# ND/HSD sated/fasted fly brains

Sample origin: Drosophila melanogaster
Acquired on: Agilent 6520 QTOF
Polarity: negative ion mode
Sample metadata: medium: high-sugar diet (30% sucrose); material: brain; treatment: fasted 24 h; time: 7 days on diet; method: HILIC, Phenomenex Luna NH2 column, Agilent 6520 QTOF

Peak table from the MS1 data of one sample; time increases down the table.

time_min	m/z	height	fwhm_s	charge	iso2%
22.75	390.865	1.3e3	54	-	-
22.75	176.930	1.1e3	13	-	-
22.75	448.006	8.4e2	9	-	-
22.76	157.123	1.3e3	46	-	-
22.76	254.905	1.1e3	10	-	-
22.76	291.083	1.1e3	25	-	-
22.76	463.021	9.7e2	11	-	-
22.76	431.834	8.0e2	23	-	-
22.76	596.992	6.7e2	8	-	-
22.78	537.810	8.0e2	25	-	-
22.78	312.982	7.2e2	12	-	-
22.78	276.929	7.0e2	8	-	-
22.78	478.837	6.7e2	36	-	-
22.80	214.914	2.0e3	78	-	-
22.80	553.821	9.8e2	13	-	-
22.80	271.879	7.9e2	31	-	-
22.81	339.897	1.1e3	30	-	-
22.81	503.995	8.2e2	4	-	-
22.83	343.995	1.8e3	82	-	-
22.83	150.940	1.0e3	39	-	-
22.83	435.088	6.4e2	9	-	-
22.85	457.831	1.9e3	80	-	-
22.85	254.960	9.9e2	14	-	-
22.85	152.933	7.0e2	22	-	-
22.86	356.845	6.5e2	32	-	-
22.88	622.821	1.0e3	19	-	-
22.88	554.815	8.7e2	52	-	-
22.88	431.829	6.4e2	10	-	-
22.90	838.741	7.5e2	74	-	-
22.90	683.782	7.4e2	10	-	-
22.90	276.932	7.4e2	7	-	-
22.90	285.097	7.0e2	14	-	-
22.91	330.904	1.6e3	66	-	-
22.91	537.802	9.2e2	10	-	-
22.91	134.974	8.0e2	25	-	-
22.91	177.039	6.8e2	14	-	-
22.91	350.853	6.7e2	27	-	-
22.93	343.072	1.9e3	25	1	-
22.93	196.906	1.3e3	25	-	-
22.93	734.769	1.2e3	72	1	38
22.93	176.980	6.8e2	17	-	-
22.95	233.046	7.5e2	12	-	-
22.96	550.769	7.5e2	31	-	-
22.98	287.910	7.8e2	13	-	-
22.98	400.860	7.1e2	72	-	-
22.98	716.756	6.8e2	28	-	-
23.00	594.776	1.8e3	46	-	-
23.00	518.039	1.0e3	21	-	-
23.00	639.779	8.5e2	12	-	-
23.00	285.047	7.4e2	18	-	-
23.01	358.880	1.2e3	66	-	-
23.01	348.854	7.9e2	12	-	-
23.01	254.956	7.9e2	15	-	-
23.01	408.871	7.8e2	10	-	-
23.01	356.853	7.3e2	12	-	-
23.01	253.022	6.5e2	19	-	-
23.03	98.953	1.0e3	59	-	-
23.03	595.793	9.7e2	25	-	-
23.05	415.874	1.7e3	51	-	-
23.05	354.856	1.3e3	29	-	-
23.05	700.797	1.0e3	72	-	-
23.06	343.998	1.6e3	15	-	-
23.06	134.971	7.8e2	28	-	-
23.06	198.995	7.7e2	13	-	-
23.08	380.905	1.7e3	104	-	-
23.08	176.979	9.7e2	11	-	-
23.10	637.785	1.1e3	86	-	-
23.10	551.816	7.9e2	43	-	-
23.10	521.980	6.4e2	28	-	-
23.11	682.786	9.1e2	11	-	-
23.13	371.867	1.2e3	44	-	-
23.13	390.870	9.0e2	15	-	-
23.13	502.838	7.8e2	5	-	-
23.13	168.962	6.5e2	11	-	-
23.15	594.779	1.4e3	9	-	-
23.15	537.804	7.7e2	8	-	-
23.15	235.920	7.2e2	40	-	-
23.16	176.932	1.3e3	43	-	-
23.16	516.801	7.1e2	6	-	-
23.16	762.765	6.5e2	52	-	-
23.18	191.020	1.1e3	29	-	-
23.18	613.783	7.2e2	34	-	-
23.18	317.893	7.2e2	6	-	-
23.18	134.975	7.0e2	7	-	-
23.20	212.913	1.4e3	99	-	-
23.20	155.061	1.0e3	134	-	-
23.20	270.935	9.0e2	11	-	-
23.20	640.781	8.5e2	55	1	-
23.20	291.082	8.4e2	27	-	-
23.20	381.905	7.2e2	67	-	-
23.21	196.904	1.4e3	41	-	-
23.21	554.815	9.3e2	39	-	-
23.21	761.766	8.7e2	45	-	-
23.21	354.958	8.6e2	51	-	-
23.21	838.750	6.6e2	9	-	-
23.23	416.870	1.6e3	59	-	-
23.23	392.850	7.9e2	6	-	-
23.23	291.086	7.6e2	6	-	-
23.23	285.051	7.1e2	15	-	-
23.25	276.931	1.1e3	25	-	-
